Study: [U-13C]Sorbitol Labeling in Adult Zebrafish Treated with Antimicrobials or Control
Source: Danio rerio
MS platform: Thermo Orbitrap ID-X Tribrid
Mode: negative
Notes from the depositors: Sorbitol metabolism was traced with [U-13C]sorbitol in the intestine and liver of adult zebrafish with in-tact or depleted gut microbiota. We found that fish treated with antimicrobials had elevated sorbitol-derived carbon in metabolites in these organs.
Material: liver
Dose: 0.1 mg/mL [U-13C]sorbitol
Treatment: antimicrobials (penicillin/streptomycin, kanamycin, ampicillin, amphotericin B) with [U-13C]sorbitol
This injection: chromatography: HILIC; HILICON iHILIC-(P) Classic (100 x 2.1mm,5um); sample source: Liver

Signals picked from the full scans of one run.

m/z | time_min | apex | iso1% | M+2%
99.009 | 4.72 | 3.4e4 | - | -
162.982 | 4.72 | 2.5e4 | - | -
116.929 | 4.72 | 3.1e3 | - | -
92.035 | 4.73 | 4.1e4 | - | -
101.061 | 4.73 | 3.1e3 | - | -
116.072 | 4.73 | 3.0e3 | - | -
142.021 | 4.73 | 3.0e3 | - | -
88.041 | 4.75 | 4.0e3 | - | -
121.030 | 4.75 | 3.5e3 | - | -
156.992 | 4.75 | 3.4e3 | - | -
165.021 | 4.75 | 3.1e3 | - | -
171.027 | 4.76 | 1.4e4 | - | -
281.052 | 4.77 | 1.1e4 | 12 | -
129.020 | 4.77 | 7.5e3 | - | -
305.015 | 4.77 | 2.9e3 | - | -
143.035 | 4.78 | 8.5e4 | 1 | -
267.065 | 4.78 | 7.4e3 | - | -
384.153 | 4.78 | 5.6e3 | 34 | -
206.103 | 4.78 | 3.4e3 | - | -
267.063 | 4.78 | 3.0e3 | - | -
187.043 | 4.80 | 1.9e4 | - | -
270.083 | 4.81 | 5.6e3 | - | -
89.051 | 4.81 | 5.5e3 | - | -
89.038 | 4.81 | 3.2e3 | - | -
89.017 | 4.81 | 3.0e3 | - | -
379.087 | 4.82 | 4.5e3 | 23 | -
263.041 | 4.82 | 3.2e3 | - | -
357.106 | 4.83 | 2.2e4 | 12 | -
303.050 | 4.83 | 6.5e3 | - | -
535.155 | 4.83 | 6.1e3 | 21 | -
349.077 | 4.83 | 4.1e3 | - | -
498.359 | 4.83 | 3.6e3 | - | -
89.016 | 4.83 | 3.4e3 | - | -
89.009 | 4.83 | 3.4e3 | - | -
254.020 | 4.83 | 3.1e3 | - | -
91.031 | 4.84 | 1.3e4 | - | -
89.032 | 4.84 | 4.8e3 | - | -
268.071 | 4.85 | 7.0e3 | - | -
179.056 | 4.85 | 6.0e3 | - | -
179.058 | 4.85 | 4.9e3 | - | -
99.009 | 4.85 | 4.9e3 | - | -
89.051 | 4.85 | 4.8e3 | - | -
89.009 | 4.85 | 3.0e3 | - | -
267.083 | 4.86 | 9.9e3 | - | -
135.031 | 4.86 | 6.9e3 | - | -
87.009 | 4.88 | 1.5e4 | - | -
171.029 | 4.88 | 6.2e3 | - | -
330.070 | 4.89 | 8.4e3 | - | -
201.038 | 4.89 | 7.5e3 | - | -
186.045 | 4.90 | 5.9e3 | 15 | 40
187.042 | 4.91 | 4.4e4 | 3 | -
201.040 | 4.91 | 4.5e3 | - | -
186.047 | 4.92 | 3.4e3 | - | -
269.080 | 4.93 | 4.1e3 | - | -
129.019 | 4.94 | 5.0e3 | - | -
145.015 | 4.95 | 6.9e3 | - | -
143.036 | 4.95 | 6.7e3 | - | -
177.042 | 4.95 | 5.3e3 | - | -
89.051 | 4.95 | 4.6e3 | - | -
131.092 | 4.96 | 5.4e3 | - | -
99.009 | 4.98 | 5.0e3 | - | -
305.009 | 4.99 | 3.8e3 | - | -
120.038 | 5.00 | 4.4e3 | - | -
112.052 | 5.00 | 4.3e3 | - | -
173.423 | 5.01 | 3.1e3 | - | -
145.015 | 5.02 | 5.5e4 | - | -
177.041 | 5.02 | 2.5e4 | 6 | -
129.019 | 5.02 | 3.5e3 | - | -
88.041 | 5.03 | 3.6e3 | - | -
151.043 | 5.03 | 3.0e3 | - | -
147.047 | 5.04 | 4.8e3 | - | -
164.068 | 5.04 | 4.1e3 | 18 | -
164.077 | 5.04 | 3.3e3 | - | -
127.004 | 5.05 | 1.4e4 | - | -
141.014 | 5.05 | 2.9e3 | - | -
147.045 | 5.06 | 1.5e4 | - | -
270.104 | 5.06 | 4.5e3 | - | -
246.075 | 5.06 | 3.8e3 | - | -
160.062 | 5.07 | 2.0e4 | 6 | -
136.892 | 5.07 | 2.9e3 | - | -
134.895 | 5.08 | 1.2e4 | - | -
101.025 | 5.08 | 4.0e3 | - | -
228.995 | 5.08 | 3.4e3 | - | -
226.077 | 5.08 | 2.9e3 | - | -
123.902 | 5.09 | 5.3e4 | - | -
127.004 | 5.09 | 1.0e4 | - | -
134.866 | 5.10 | 6.6e3 | - | -
118.993 | 5.10 | 4.2e3 | - | -
212.092 | 5.10 | 3.8e3 | - | -
212.090 | 5.11 | 7.5e3 | - | -
87.009 | 5.11 | 5.7e3 | - | -
141.019 | 5.12 | 5.8e3 | - | -
226.075 | 5.12 | 3.9e3 | - | -
130.051 | 5.13 | 5.7e3 | - | -
119.037 | 5.14 | 9.0e3 | - | -
99.009 | 5.14 | 3.3e3 | - | -
133.051 | 5.14 | 3.1e3 | - | -
99.009 | 5.16 | 2.9e3 | - | -
248.975 | 5.18 | 3.8e3 | - | -
116.929 | 5.18 | 3.4e3 | - | -
118.993 | 5.18 | 7.7e3 | - | -
151.040 | 5.18 | 5.5e3 | - | -
114.936 | 5.19 | 1.2e4 | - | -
121.029 | 5.19 | 9.4e3 | 8 | 7
156.998 | 5.19 | 3.4e3 | - | -
78.959 | 5.19 | 3.0e3 | - | -
125.900 | 5.20 | 2.1e4 | 4 | -
120.038 | 5.21 | 2.2e4 | - | -
68.996 | 5.23 | 2.6e4 | - | -
114.936 | 5.23 | 1.0e4 | - | -
199.042 | 5.24 | 6.0e3 | - | -
199.032 | 5.24 | 4.2e3 | - | -
82.041 | 5.24 | 3.9e3 | - | -
201.025 | 5.25 | 4.4e3 | - | -
125.001 | 5.26 | 4.6e3 | - | -
125.899 | 5.26 | 3.8e3 | - | -
202.047 | 5.26 | 3.1e3 | - | -
420.128 | 5.27 | 2.0e4 | 21 | -
284.015 | 5.27 | 8.6e3 | - | -
118.993 | 5.27 | 8.1e3 | - | -
399.083 | 5.27 | 5.2e3 | 14 | -
281.041 | 5.27 | 4.4e3 | 16 | -
173.424 | 5.27 | 3.2e3 | - | -
115.041 | 5.27 | 3.1e3 | - | -
285.084 | 5.27 | 3.0e3 | - | -
78.959 | 5.28 | 9.3e3 | - | -
422.144 | 5.28 | 4.4e3 | - | -
282.119 | 5.30 | 6.8e3 | - | -
281.042 | 5.30 | 4.5e3 | - | -
75.009 | 5.30 | 3.6e3 | - | -
88.041 | 5.30 | 3.0e3 | - | -
149.046 | 5.31 | 7.5e4 | 3 | -
285.094 | 5.33 | 7.0e4 | 7 | 2
217.003 | 5.33 | 2.7e4 | - | -
243.011 | 5.33 | 3.9e3 | - | -
258.075 | 5.34 | 2.0e4 | 8 | 27
270.103 | 5.34 | 4.8e3 | - | -
223.101 | 5.34 | 4.7e3 | 24 | -
301.057 | 5.35 | 2.3e4 | 10 | -
286.088 | 5.35 | 2.1e4 | 8 | 7
143.991 | 5.35 | 6.2e3 | - | -
334.076 | 5.35 | 3.1e3 | - | -
130.090 | 5.37 | 1.4e4 | - | -
116.035 | 5.37 | 9.5e3 | - | -
156.992 | 5.37 | 4.7e3 | - | -
116.929 | 5.38 | 3.7e3 | - | -
284.082 | 5.39 | 2.6e4 | - | -
124.992 | 5.39 | 1.7e4 | - | -
392.157 | 5.39 | 5.7e3 | - | -
132.869 | 5.39 | 3.2e3 | - | -
189.077 | 5.40 | 1.4e4 | 7 | -
266.088 | 5.40 | 9.0e3 | - | -
112.052 | 5.40 | 4.0e3 | - | -
127.077 | 5.41 | 3.7e4 | 2 | -
351.178 | 5.41 | 9.4e3 | 14 | -
189.078 | 5.41 | 5.5e3 | 19 | -
145.014 | 5.41 | 3.8e3 | - | -
191.020 | 5.42 | 1.4e4 | 8 | -
127.001 | 5.42 | 8.2e3 | - | -
202.072 | 5.42 | 7.2e3 | - | -
129.019 | 5.42 | 5.4e3 | - | -
283.088 | 5.42 | 3.0e3 | - | -
441.173 | 5.43 | 5.5e3 | - | -
285.085 | 5.43 | 5.5e3 | - | -
130.090 | 5.44 | 1.4e4 | - | -
191.021 | 5.44 | 7.0e3 | 17 | -
257.065 | 5.44 | 6.7e3 | - | -
320.093 | 5.44 | 2.9e3 | - | -
119.037 | 5.45 | 1.3e4 | - | -
209.969 | 5.45 | 8.3e3 | - | -
79.957 | 5.45 | 3.6e3 | - | -
346.082 | 5.46 | 3.8e4 | 11 | 5
142.051 | 5.46 | 9.3e3 | - | -
145.051 | 5.46 | 8.2e3 | - | -
164.073 | 5.46 | 3.6e3 | - | -
174.958 | 5.47 | 4.2e3 | - | -
302.099 | 5.48 | 9.1e3 | 15 | -
134.895 | 5.48 | 4.5e3 | - | -
282.110 | 5.48 | 3.7e3 | - | -
209.971 | 5.48 | 3.3e3 | - | -
242.079 | 5.49 | 5.6e4 | 6 | -
259.071 | 5.49 | 8.5e3 | - | -
202.072 | 5.49 | 8.4e3 | 8 | -
130.090 | 5.49 | 7.2e3 | - | -
130.091 | 5.49 | 6.1e3 | - | -
255.985 | 5.49 | 5.4e3 | 29 | -
104.035 | 5.50 | 3.2e3 | - | -
173.424 | 5.50 | 3.1e3 | - | -
96.970 | 5.50 | 2.9e3 | - | -
121.031 | 5.52 | 2.9e4 | - | -
223.093 | 5.52 | 1.8e4 | - | -
124.994 | 5.52 | 6.9e3 | - | -
247.093 | 5.52 | 3.5e3 | - | -
87.009 | 5.52 | 3.2e3 | - | -
283.088 | 5.52 | 2.9e3 | - | -
120.038 | 5.53 | 4.4e4 | - | -
100.041 | 5.53 | 3.2e4 | - | -
150.889 | 5.53 | 4.7e3 | - | -
349.125 | 5.53 | 3.5e3 | - | -
71.014 | 5.54 | 7.4e3 | - | -
254.017 | 5.54 | 4.4e3 | - | -
122.045 | 5.55 | 8.3e3 | - | -
328.045 | 5.56 | 7.4e3 | - | -
104.034 | 5.56 | 4.3e3 | - | -
283.113 | 5.57 | 1.0e4 | - | -
222.089 | 5.57 | 4.7e3 | - | -
102.057 | 5.57 | 3.6e3 | - | -
112.987 | 5.58 | 7.0e3 | - | -
144.030 | 5.58 | 3.5e3 | - | -
150.042 | 5.59 | 8.5e4 | - | -
257.063 | 5.59 | 1.6e4 | - | -
116.935 | 5.59 | 3.7e3 | - | -
362.107 | 5.59 | 3.2e3 | - | -
306.102 | 5.59 | 3.2e3 | - | -
120.039 | 5.60 | 4.0e4 | - | -
71.014 | 5.60 | 5.0e3 | - | -
187.098 | 5.61 | 7.9e4 | 5 | -
221.086 | 5.61 | 2.2e4 | 19 | -
105.018 | 5.61 | 3.1e3 | - | -
99.020 | 5.62 | 7.0e3 | - | -
100.040 | 5.64 | 2.7e4 | - | -
78.959 | 5.64 | 3.8e3 | - | -
322.115 | 5.65 | 7.6e4 | 9 | 2
202.072 | 5.65 | 7.9e3 | 11 | -
76.970 | 5.65 | 4.2e3 | - | -
258.057 | 5.66 | 9.2e4 | - | -
255.233 | 5.66 | 3.2e4 | - | -
120.035 | 5.66 | 6.5e3 | - | -
105.017 | 5.66 | 4.7e3 | - | -
543.205 | 5.66 | 3.7e3 | 34 | -
220.089 | 5.66 | 3.0e3 | - | -
121.031 | 5.67 | 5.2e4 | - | -
151.061 | 5.67 | 1.1e4 | - | -
261.066 | 5.67 | 4.3e3 | - | -
102.056 | 5.68 | 1.6e4 | - | -
75.009 | 5.69 | 2.0e4 | - | -
134.866 | 5.69 | 4.9e3 | - | -
87.045 | 5.69 | 3.8e3 | - | -
307.112 | 5.70 | 1.0e4 | 15 | -
151.043 | 5.70 | 4.8e3 | - | -
169.098 | 5.70 | 4.7e3 | - | -
155.005 | 5.70 | 4.3e3 | - | -
123.027 | 5.70 | 3.9e3 | - | -
233.154 | 5.70 | 3.1e3 | - | -
119.037 | 5.71 | 2.2e4 | - | -
259.069 | 5.71 | 1.5e4 | - | -
202.119 | 5.71 | 1.1e4 | 11 | -
258.065 | 5.71 | 4.0e3 | - | -
256.068 | 5.71 | 3.0e3 | - | -
171.139 | 5.71 | 3.0e3 | - | -
179.056 | 5.72 | 3.8e4 | - | -
189.040 | 5.72 | 2.5e4 | 6 | -
146.046 | 5.72 | 2.0e4 | - | -
202.072 | 5.72 | 6.7e3 | - | -
166.054 | 5.72 | 3.7e3 | - | -
112.052 | 5.73 | 1.6e4 | - | -
160.935 | 5.73 | 3.4e3 | - | -
477.150 | 5.73 | 2.9e3 | - | -
68.996 | 5.74 | 3.1e4 | - | -
147.030 | 5.74 | 9.6e3 | - | -
159.066 | 5.74 | 3.4e3 | - | -
114.936 | 5.76 | 1.4e4 | - | -
222.089 | 5.76 | 3.1e3 | - | -
259.059 | 5.77 | 6.3e3 | - | -
150.042 | 5.77 | 4.1e3 | - | -
197.076 | 5.77 | 4.0e3 | - | -
146.025 | 5.79 | 7.2e3 | - | -
101.026 | 5.79 | 3.5e3 | - | -
94.981 | 5.80 | 5.1e4 | - | -
99.020 | 5.80 | 3.2e3 | - | -
157.123 | 5.81 | 2.9e4 | - | -
243.009 | 5.81 | 8.6e3 | - | -
202.072 | 5.81 | 4.5e3 | - | -
129.092 | 5.81 | 3.1e3 | - | -
417.322 | 5.81 | 3.0e3 | - | -
120.038 | 5.82 | 3.8e4 | - | -
270.102 | 5.82 | 1.5e4 | - | -
151.043 | 5.82 | 4.7e3 | - | -
116.972 | 5.82 | 3.1e3 | - | -
256.236 | 5.85 | 5.0e3 | - | -
179.057 | 5.85 | 3.4e3 | - | -
119.037 | 5.86 | 1.8e4 | - | -
73.030 | 5.87 | 5.2e4 | - | -
156.998 | 5.87 | 4.8e3 | - | -
106.041 | 5.87 | 3.8e3 | - | -
295.191 | 5.88 | 3.0e3 | - | -
73.030 | 5.89 | 4.7e4 | - | -
147.030 | 5.89 | 1.2e4 | 7 | -
116.928 | 5.89 | 6.5e3 | - | -
215.083 | 5.90 | 4.6e4 | 9 | -
258.065 | 5.90 | 3.6e3 | - | -
180.031 | 5.90 | 3.0e3 | - | -
136.892 | 5.91 | 4.3e3 | - | -
135.030 | 5.91 | 3.3e3 | - | -
300.009 | 5.92 | 1.9e4 | 10 | 87
134.895 | 5.92 | 1.9e4 | - | -
156.001 | 5.92 | 6.1e3 | - | -
285.084 | 5.92 | 5.6e3 | - | -
202.072 | 5.92 | 4.8e3 | - | -
116.935 | 5.92 | 4.1e3 | - | -
389.291 | 5.92 | 3.5e3 | 21 | -
230.046 | 5.93 | 4.2e3 | - | -
78.919 | 5.94 | 3.6e4 | - | -
149.047 | 5.94 | 1.1e4 | 8 | -
118.993 | 5.95 | 1.0e4 | - | -
119.947 | 5.95 | 1.0e4 | - | -
178.815 | 5.99 | 5.2e3 | - | -
89.026 | 6.00 | 4.9e3 | - | -
169.849 | 6.01 | 5.8e3 | - | -
87.004 | 6.01 | 3.3e3 | - | -
80.917 | 6.02 | 3.2e4 | - | -
114.936 | 6.02 | 1.8e4 | - | -
88.004 | 6.02 | 5.0e3 | - | -
253.093 | 6.03 | 1.3e4 | 14 | -
158.061 | 6.03 | 3.9e3 | - | -
115.076 | 6.03 | 3.2e3 | - | -
73.030 | 6.04 | 4.3e4 | - | -
80.917 | 6.04 | 3.8e4 | - | -
150.056 | 6.04 | 3.5e3 | - | -
146.082 | 6.06 | 1.6e4 | - | -
193.071 | 6.06 | 4.9e3 | - | -
196.073 | 6.11 | 4.0e4 | 6 | -
171.066 | 6.12 | 3.9e3 | - | -
126.031 | 6.12 | 3.0e3 | - | -
171.066 | 6.15 | 3.6e3 | - | -
157.037 | 6.16 | 1.7e4 | - | -
176.817 | 6.16 | 3.2e3 | - | -
118.993 | 6.19 | 1.4e4 | - | -
196.059 | 6.19 | 3.6e3 | - | -
88.041 | 6.19 | 3.1e3 | - | -
114.058 | 6.20 | 1.1e4 | - | -
101.025 | 6.23 | 5.5e3 | - | -
101.061 | 6.24 | 3.0e3 | - | -
125.900 | 6.25 | 2.4e4 | - | -
87.003 | 6.25 | 4.4e3 | - | -
198.074 | 6.27 | 7.2e3 | 9 | -
151.043 | 6.28 | 3.8e3 | - | -
141.020 | 6.29 | 1.1e4 | - | -
180.031 | 6.29 | 3.0e3 | - | -
167.851 | 6.30 | 4.5e3 | - | -
141.020 | 6.31 | 1.0e4 | - | -
116.935 | 6.31 | 4.9e3 | - | -
201.027 | 6.31 | 3.1e3 | - | -
136.863 | 6.37 | 3.1e3 | - | -
114.936 | 6.38 | 2.0e4 | - | -
151.043 | 6.38 | 3.4e3 | - | -
322.114 | 6.40 | 1.1e4 | 17 | -
307.112 | 6.40 | 6.1e3 | - | -
117.076 | 6.42 | 3.4e3 | - | -
166.054 | 6.43 | 3.0e3 | - | -
221.067 | 6.44 | 6.5e4 | - | -
147.030 | 6.44 | 4.8e3 | - | -
196.073 | 6.45 | 7.1e4 | 5 | -
179.046 | 6.45 | 4.1e3 | - | -
130.087 | 6.47 | 2.6e4 | - | -
146.046 | 6.47 | 4.0e3 | - | -
125.900 | 6.49 | 3.1e4 | 4 | -
147.030 | 6.49 | 5.2e3 | - | -
222.070 | 6.49 | 3.7e3 | - | -
171.102 | 6.49 | 3.1e3 | - | -
189.040 | 6.51 | 5.0e3 | 16 | -
223.020 | 6.51 | 3.5e3 | - | -
248.150 | 6.52 | 2.0e4 | - | -
119.037 | 6.52 | 1.5e4 | - | -
202.079 | 6.55 | 7.2e3 | - | -
114.936 | 6.56 | 2.2e4 | - | -
174.113 | 6.56 | 3.5e3 | - | -
201.025 | 6.57 | 7.3e3 | - | -
151.043 | 6.59 | 4.3e3 | - | -
147.030 | 6.59 | 4.1e3 | - | -
110.024 | 6.59 | 3.1e3 | - | -
173.423 | 6.59 | 3.0e3 | - | -
109.041 | 6.60 | 4.0e3 | - | -
236.077 | 6.61 | 2.4e4 | 9 | -
227.201 | 6.61 | 3.2e3 | - | -
174.992 | 6.61 | 3.2e3 | - | -
142.020 | 6.62 | 2.0e4 | - | -
299.074 | 6.63 | 7.3e4 | - | -
289.177 | 6.63 | 3.3e3 | - | -
146.082 | 6.64 | 5.6e3 | - | -
296.099 | 6.64 | 4.3e3 | 19 | -
149.944 | 6.64 | 3.5e3 | - | -
130.087 | 6.65 | 2.5e4 | - | -
272.054 | 6.66 | 2.3e4 | - | -
147.946 | 6.66 | 7.9e3 | - | -
99.006 | 6.66 | 3.2e3 | - | -
274.051 | 6.67 | 7.3e3 | - | -
147.030 | 6.67 | 4.7e3 | - | -
300.077 | 6.67 | 3.9e3 | - | -
250.011 | 6.68 | 3.4e3 | - | -
117.019 | 6.69 | 1.1e4 | - | -
124.040 | 6.69 | 4.3e3 | - | -
116.035 | 6.70 | 5.0e4 | 2 | -
125.900 | 6.70 | 3.6e4 | - | -
166.037 | 6.72 | 7.2e3 | - | -
138.023 | 6.73 | 9.3e3 | - | -
96.970 | 6.73 | 4.0e3 | - | -
116.035 | 6.74 | 5.0e4 | - | -
146.082 | 6.74 | 2.3e4 | - | -
225.065 | 6.74 | 9.5e3 | - | -
